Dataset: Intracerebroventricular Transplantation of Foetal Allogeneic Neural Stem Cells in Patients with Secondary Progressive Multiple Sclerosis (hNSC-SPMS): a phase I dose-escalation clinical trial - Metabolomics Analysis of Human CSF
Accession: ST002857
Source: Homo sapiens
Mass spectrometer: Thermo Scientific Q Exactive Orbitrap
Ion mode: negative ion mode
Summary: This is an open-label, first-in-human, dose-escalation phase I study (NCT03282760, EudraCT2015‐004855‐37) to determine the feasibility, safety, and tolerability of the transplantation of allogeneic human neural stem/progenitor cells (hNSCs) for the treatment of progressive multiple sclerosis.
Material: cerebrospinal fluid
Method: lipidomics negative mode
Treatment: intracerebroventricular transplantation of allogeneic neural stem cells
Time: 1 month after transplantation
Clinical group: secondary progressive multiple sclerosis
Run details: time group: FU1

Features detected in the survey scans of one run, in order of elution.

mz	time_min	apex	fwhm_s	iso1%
376.0427	3.01	5.4e4	8	-
598.0796	3.01	4.5e4	4	-
163.0607	3.01	3.9e4	10	-
368.2425	3.01	2.8e4	4	-
511.0623	3.03	1.1e5	9	-
567.0883	3.03	1.1e5	7	57
453.0375	3.03	1.0e5	5	-
297.2799	3.03	5.9e4	11	-
699.1490	3.03	5.2e4	8	-
732.1194	3.03	3.6e4	9	-
340.9819	3.03	3.2e4	5	-
551.1113	3.04	1.1e5	8	49
539.0933	3.04	8.8e4	8	50
725.1260	3.04	8.2e4	7	50
1147.2760	3.04	7.9e4	3	-
305.9638	3.04	7.4e4	8	-
232.9244	3.04	7.1e4	10	-
1357.2759	3.04	6.2e4	4	-
306.9613	3.04	5.3e4	6	-
317.0188	3.04	4.9e4	3	-
1355.2785	3.04	4.7e4	3	-
711.1659	3.04	3.5e4	3	-
1267.2239	3.04	3.3e4	4	-
397.3324	3.05	1.0e5	7	33
522.3242	3.05	1.0e5	4	45
274.9720	3.05	9.4e4	7	-
415.0925	3.05	8.7e4	6	-
519.8358	3.05	8.6e4	5	-
771.1161	3.05	7.9e4	8	-
210.0661	3.05	6.6e4	9	-
1209.2455	3.05	5.3e4	5	-
703.1439	3.05	5.2e4	4	-
1206.2629	3.05	3.4e4	3	-
225.0616	3.05	2.3e4	4	-
491.9978	3.06	9.4e4	4	-
806.1047	3.06	7.7e4	9	55
389.0584	3.06	6.7e4	5	-
299.0508	3.06	6.3e4	5	-
757.1308	3.06	5.3e4	6	-
414.9975	3.06	4.9e4	4	-
505.1059	3.06	4.6e4	7	-
713.0549	3.06	4.6e4	9	53
569.0859	3.06	4.5e4	7	-
195.1133	3.06	4.5e4	10	-
433.0668	3.06	3.9e4	8	-
739.0894	3.06	3.5e4	4	-
193.0351	3.06	3.2e4	5	-
238.6722	3.06	2.9e4	5	-
1344.2091	3.07	9.3e4	2	97
283.1666	3.07	8.9e4	42	-
1343.2066	3.07	5.8e4	3	-
492.9956	3.07	5.0e4	6	-
756.1330	3.07	4.9e4	10	-
681.1500	3.07	4.7e4	7	-
221.1293	3.07	3.0e4	38	-
584.0490	3.08	5.4e4	11	-
1358.2760	3.08	5.2e4	4	-
785.0935	3.08	3.2e4	3	-
449.0613	3.10	6.8e4	2	-
657.0670	3.10	2.5e4	9	-
148.0758	3.11	5.4e4	46	-
164.0821	3.11	4.6e4	37	-
236.1404	3.11	2.9e4	39	-
329.2886	3.11	2.5e4	7	-
130.0399	3.11	2.1e4	19	-
222.1246	3.11	3.7e4	46	-
816.5773	3.11	3.0e4	4	-
840.5768	3.11	2.8e4	3	-
729.1430	3.12	9.2e4	5	69
715.1260	3.12	7.1e4	5	69
411.3484	3.12	6.7e4	9	-
686.1506	3.12	3.2e4	3	-
749.1466	3.13	8.7e4	5	-
750.1451	3.13	8.5e4	4	39
387.0614	3.13	4.3e4	9	-
836.1339	3.13	2.4e4	3	-
835.1326	3.13	2.3e4	3	-
869.1675	3.13	1.7e4	3	-
600.0610	3.13	1.4e4	3	-
463.0603	3.14	4.3e4	5	-
508.0493	3.14	4.0e4	12	-
685.1492	3.14	3.9e4	2	-
327.0943	3.14	3.1e4	9	-
688.1461	3.14	2.7e4	6	-
224.1288	3.14	2.1e4	55	-
225.1857	3.14	1.4e4	3	-
625.1494	3.15	8.8e4	4	52
833.1922	3.15	3.8e4	6	-
669.1757	3.15	3.7e4	7	64
835.1896	3.15	2.7e4	5	-
661.1262	3.15	2.7e4	3	-
211.0636	3.15	1.5e4	3	-
955.1225	3.16	2.6e4	11	-
983.0994	3.16	1.8e4	8	-
870.1693	3.16	1.8e4	4	-
815.1810	3.16	1.7e4	2	-
657.1595	3.16	4.1e4	7	47
915.6008	3.16	2.9e4	5	58
953.1238	3.16	2.9e4	17	-
871.1657	3.16	2.1e4	8	-
222.6837	3.16	1.7e4	3	-
337.3117	3.17	9.2e4	5	32
269.1511	3.17	5.8e4	44	-
243.0534	3.17	2.5e4	6	-
845.1833	3.17	1.8e4	3	-
689.1464	3.17	1.5e4	3	-
761.1506	3.18	7.2e4	3	65
921.1331	3.18	4.3e4	6	74
194.0929	3.18	1.4e4	3	-
818.5923	3.19	3.5e4	5	52
954.1240	3.19	2.6e4	10	-
425.3641	3.19	8.3e4	7	36
875.1459	3.19	2.8e4	14	-
804.5764	3.19	1.7e4	8	-
473.2187	3.19	1.5e4	23	-
212.0926	3.19	1.5e4	5	-
654.1453	3.20	1.4e4	5	-
639.1286	3.21	4.3e4	4	-
640.1290	3.21	3.0e4	6	50
728.1099	3.21	1.8e4	11	-
205.1593	3.21	1.3e4	5	-
669.1423	3.21	2.7e4	3	-
205.0978	3.21	1.7e4	30	-
522.1018	3.22	1.8e4	4	-
262.1562	3.22	1.8e4	30	-
214.1891	3.22	1.3e4	4	-
325.3115	3.23	3.6e4	6	-
981.0995	3.23	2.3e4	6	-
715.0523	3.23	2.0e4	11	-
689.1138	3.23	1.3e4	2	-
173.1175	3.23	1.3e4	4	-
185.0813	3.23	1.2e4	3	-
861.0907	3.24	6.1e4	3	45
827.1738	3.24	4.5e4	7	70
887.1120	3.24	2.7e4	12	-
714.0543	3.24	2.6e4	11	-
793.1385	3.24	2.5e4	4	-
288.1821	3.24	1.6e4	77	-
839.1624	3.24	1.6e4	3	-
838.1625	3.24	1.4e4	3	-
877.2167	3.24	6.6e4	5	-
878.2171	3.24	6.0e4	3	83
655.0902	3.24	5.6e4	9	45
894.2057	3.24	4.5e4	4	87
867.1880	3.24	3.3e4	4	64
876.1464	3.24	2.3e4	12	-
759.5667	3.24	1.6e4	2	-
440.3833	3.24	1.1e4	3	-
228.1603	3.25	5.5e4	80	-
151.0868	3.25	3.0e4	74	-
283.0291	3.25	1.4e4	21	-
207.0875	3.25	1.1e4	4	-
957.1544	3.26	7.5e4	5	78
960.1511	3.26	2.0e4	6	-
164.0709	3.26	1.8e4	67	-
241.1559	3.26	1.6e4	37	-
836.1330	3.26	1.4e4	4	-
227.1400	3.26	1.3e4	68	-
956.1548	3.26	7.0e4	7	-
439.3796	3.26	3.9e4	10	-
579.1614	3.26	2.7e4	3	-
250.1562	3.26	1.8e4	37	-
929.1336	3.27	3.5e4	7	84
939.1629	3.27	1.5e4	2	-
959.1520	3.27	3.0e4	8	-
156.9801	3.27	1.3e4	37	-
229.1443	3.27	1.3e4	5	-
157.0610	3.28	3.1e4	77	-
234.1248	3.28	1.8e4	17	-
903.1231	3.28	1.5e4	4	-
125.0708	3.28	1.4e4	65	-
299.0509	3.28	1.4e4	4	-
152.0819	3.28	1.2e4	3	-
194.1181	3.28	1.1e4	33	-
243.9531	3.29	2.9e4	43	-
193.0978	3.29	2.8e4	42	-
254.9976	3.29	2.2e4	24	-
269.0134	3.29	2.1e4	22	-
479.3744	3.29	1.7e4	2	-
210.1245	3.29	1.7e4	66	-
267.1718	3.29	1.4e4	48	-
395.3897	3.29	1.3e4	6	-
150.9878	3.29	1.1e4	5	-
769.2040	3.29	1.0e4	5	-
286.1665	3.30	2.6e4	47	-
315.0063	3.30	2.2e4	25	-
284.1703	3.30	1.6e4	16	-
226.1083	3.30	1.6e4	4	-
204.1140	3.30	1.6e4	35	-
182.0928	3.30	1.4e4	6	-
199.1085	3.30	1.3e4	68	-
253.1559	3.30	1.3e4	34	-
507.0854	3.30	1.1e4	4	-
208.0975	3.30	8.9e3	6	-
224.0321	3.30	1.0e5	6	-
339.3271	3.30	9.0e4	5	27
188.0096	3.30	3.6e4	27	-
767.2063	3.30	2.6e4	6	-
453.3955	3.30	2.2e4	10	-
343.0375	3.30	1.7e4	28	-
